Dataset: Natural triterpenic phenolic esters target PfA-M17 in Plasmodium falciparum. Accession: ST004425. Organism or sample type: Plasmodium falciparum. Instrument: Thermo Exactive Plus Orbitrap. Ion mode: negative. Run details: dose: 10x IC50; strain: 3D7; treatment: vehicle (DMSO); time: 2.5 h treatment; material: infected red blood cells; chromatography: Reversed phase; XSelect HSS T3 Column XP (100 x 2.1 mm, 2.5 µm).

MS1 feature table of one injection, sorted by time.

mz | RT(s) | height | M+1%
232.118 | 726 | 3.8e6 | 11
260.149 | 726 | 2.9e6 | -
209.058 | 726 | 2.4e6 | -
216.160 | 726 | 2.2e6 | 12
174.113 | 726 | 8.8e5 | -
185.021 | 726 | 7.9e5 | -
208.074 | 726 | 7.3e5 | -
387.285 | 726 | 6.2e5 | 26
389.301 | 726 | 4.5e5 | 21
121.029 | 730 | 2.6e6 | 8
228.160 | 731 | 6.5e5 | -
181.071 | 731 | 4.4e5 | -
235.118 | 732 | 1.6e6 | -
356.102 | 732 | 8.1e5 | 16
263.149 | 733 | 2.2e6 | 14
217.107 | 733 | 1.9e6 | -
198.082 | 733 | 8.3e5 | -
138.019 | 733 | 6.8e5 | -
194.095 | 733 | 6.7e5 | -
247.118 | 733 | 6.5e5 | -
234.134 | 734 | 1.4e6 | -
265.168 | 735 | 4.9e5 | -
389.167 | 738 | 7.7e5 | 16
283.054 | 738 | 4.8e5 | -
243.061 | 739 | 8.9e5 | 9
131.071 | 739 | 5.1e5 | -
354.127 | 739 | 5.0e5 | 14
332.145 | 740 | 4.4e6 | 14
228.087 | 740 | 4.4e5 | -
152.071 | 740 | 1.7e6 | 8
490.178 | 740 | 1.5e6 | 18
373.306 | 740 | 9.6e5 | -
114.092 | 741 | 7.8e5 | -
261.072 | 743 | 4.7e6 | 10
304.078 | 743 | 2.1e6 | 11
229.046 | 743 | 1.7e6 | 9
129.055 | 743 | 1.3e6 | -
269.038 | 743 | 9.5e5 | 8
474.234 | 743 | 1.7e6 | 24
115.003 | 743 | 5.8e5 | -
149.062 | 745 | 9.5e5 | -
177.076 | 746 | 2.9e6 | -
261.054 | 746 | 5.5e5 | -
200.165 | 747 | 4.8e6 | 13
131.034 | 747 | 2.3e6 | -
289.212 | 747 | 2.2e6 | 15
262.165 | 747 | 1.5e6 | 14
158.118 | 747 | 3.2e6 | 9
229.191 | 747 | 1.9e6 | 15
245.139 | 747 | 1.3e6 | 14
317.243 | 747 | 1.0e6 | 17
318.093 | 748 | 2.2e6 | 13
275.088 | 749 | 3.9e6 | 11
245.113 | 750 | 1.3e6 | 10
361.099 | 751 | 1.1e6 | 14
346.124 | 753 | 2.4e6 | 15
176.039 | 754 | 2.4e6 | -
300.217 | 754 | 5.7e5 | 17
200.165 | 755 | 4.0e6 | -
161.045 | 755 | 5.1e5 | -
177.076 | 756 | 2.9e6 | -
257.038 | 756 | 2.5e6 | 7
373.060 | 756 | 1.3e6 | 13
285.069 | 756 | 1.0e6 | 9
176.032 | 756 | 8.1e5 | -
375.115 | 756 | 6.5e5 | 14
197.017 | 756 | 6.0e5 | -
243.061 | 756 | 4.6e5 | -
158.009 | 756 | 1.1e6 | -
115.003 | 756 | 7.3e5 | -
177.022 | 757 | 9.6e5 | -
158.082 | 758 | 4.6e5 | -
147.029 | 758 | 1.1e6 | -
123.032 | 759 | 2.2e6 | 7
363.034 | 760 | 9.5e5 | 12
264.048 | 760 | 7.2e5 | 14
229.046 | 760 | 1.7e6 | 9
192.095 | 761 | 4.4e6 | -
177.076 | 761 | 3.1e6 | -
269.038 | 761 | 9.7e5 | 10
472.167 | 761 | 5.9e5 | 20
161.081 | 761 | 4.9e5 | -
444.209 | 762 | 4.9e5 | 19
192.095 | 763 | 4.8e6 | 4
172.097 | 763 | 3.9e6 | -
360.140 | 763 | 9.7e5 | 16
152.071 | 763 | 1.1e6 | 8
358.125 | 763 | 8.0e5 | 16
230.175 | 764 | 2.6e6 | 13
227.176 | 764 | 6.0e5 | 15
244.191 | 765 | 3.9e6 | 16
296.183 | 765 | 1.3e6 | 16
273.095 | 766 | 6.8e5 | -
223.019 | 766 | 6.1e5 | -
143.071 | 766 | 5.7e5 | -
282.206 | 766 | 5.6e5 | 17
316.212 | 766 | 5.3e5 | 20
115.003 | 766 | 3.5e6 | -
141.055 | 766 | 1.8e6 | -
236.998 | 768 | 4.7e5 | -
215.017 | 769 | 3.2e6 | 7
275.021 | 770 | 3.8e6 | 9
289.017 | 770 | 2.7e6 | 9
243.048 | 770 | 1.5e6 | 10
274.024 | 770 | 9.5e5 | 11
267.035 | 770 | 7.5e5 | -
154.996 | 770 | 5.1e5 | -
159.010 | 770 | 5.0e5 | -
245.113 | 771 | 8.3e5 | 11
289.036 | 774 | 5.8e5 | -
229.032 | 774 | 1.1e6 | 7
219.087 | 774 | 9.1e5 | -
257.064 | 774 | 5.7e5 | -
145.050 | 776 | 1.4e6 | 8
276.198 | 777 | 1.6e6 | 14
259.129 | 777 | 1.0e6 | 13
251.050 | 777 | 8.2e5 | 10
302.098 | 778 | 1.4e6 | 11
388.269 | 778 | 4.4e5 | 24
217.107 | 778 | 1.6e6 | -
296.183 | 778 | 1.0e6 | -
219.086 | 778 | 9.4e5 | -
245.033 | 778 | 5.7e5 | -
341.243 | 778 | 4.9e5 | -
279.082 | 778 | 4.7e5 | -
390.285 | 778 | 4.5e5 | 25
268.191 | 779 | 7.1e5 | -
236.023 | 780 | 1.4e6 | 7
185.081 | 780 | 4.6e5 | -
263.149 | 781 | 1.2e6 | 14
262.129 | 781 | 1.1e6 | 14
280.131 | 781 | 9.9e5 | 15
290.160 | 781 | 9.0e5 | -
115.040 | 781 | 8.7e5 | -
216.050 | 781 | 8.4e5 | -
332.207 | 781 | 7.6e5 | 17
131.071 | 781 | 6.9e5 | -
210.149 | 781 | 6.1e5 | 14
202.108 | 782 | 2.4e6 | -
147.066 | 782 | 1.0e6 | -
238.084 | 782 | 7.6e5 | -
258.207 | 782 | 4.3e6 | 16
174.956 | 782 | 9.8e5 | -
334.088 | 782 | 4.9e5 | 12
290.213 | 783 | 1.4e6 | -
256.191 | 783 | 1.4e6 | 17
310.199 | 783 | 5.9e5 | 18
404.301 | 783 | 4.5e5 | -
362.120 | 784 | 7.5e5 | 16
288.217 | 785 | 4.6e6 | 16
145.086 | 785 | 3.1e6 | 8
117.055 | 785 | 1.8e6 | -
157.050 | 785 | 1.1e6 | -
474.183 | 785 | 5.5e5 | 20
348.104 | 785 | 4.8e5 | 17
231.061 | 787 | 2.1e6 | -
633.124 | 787 | 9.9e5 | -
306.066 | 788 | 3.8e6 | 22
917.218 | 789 | 2.2e6 | 80
386.094 | 789 | 4.6e5 | 28
231.061 | 790 | 4.7e6 | 9
188.056 | 790 | 3.2e6 | 7
245.077 | 790 | 2.4e6 | 12
243.061 | 791 | 2.0e6 | 10
160.024 | 794 | 2.0e6 | -
554.121 | 794 | 1.0e6 | 16
417.198 | 794 | 1.1e6 | 19
276.198 | 794 | 9.9e5 | -
159.066 | 795 | 3.6e6 | 9
161.045 | 795 | 6.1e5 | -
387.322 | 795 | 5.0e5 | -
158.082 | 796 | 1.0e6 | 6
289.217 | 796 | 4.6e5 | 19
290.213 | 797 | 2.2e6 | 15
174.956 | 797 | 2.2e6 | -
166.996 | 797 | 1.4e6 | 6
240.160 | 797 | 1.0e6 | 12
405.150 | 797 | 4.6e5 | 20
219.087 | 798 | 6.6e5 | -
313.017 | 798 | 5.2e5 | 13
232.045 | 798 | 2.6e6 | 9
376.135 | 798 | 2.0e6 | 16
174.956 | 800 | 2.9e6 | -
218.066 | 800 | 1.5e6 | 9
112.985 | 800 | 7.6e5 | -
154.087 | 800 | 7.5e5 | -
314.233 | 800 | 4.4e5 | -
143.035 | 800 | 6.1e5 | -
245.077 | 801 | 2.1e6 | 10
304.176 | 801 | 1.8e6 | 15
156.102 | 801 | 1.2e6 | 11
263.149 | 801 | 1.0e6 | -
244.154 | 801 | 3.8e6 | 14
143.071 | 801 | 3.8e6 | 8
129.019 | 801 | 3.8e6 | 6
244.191 | 801 | 2.0e6 | 16
131.071 | 801 | 1.3e6 | 5
332.207 | 801 | 9.0e5 | 19
401.337 | 801 | 5.2e5 | -
316.114 | 801 | 4.8e5 | -
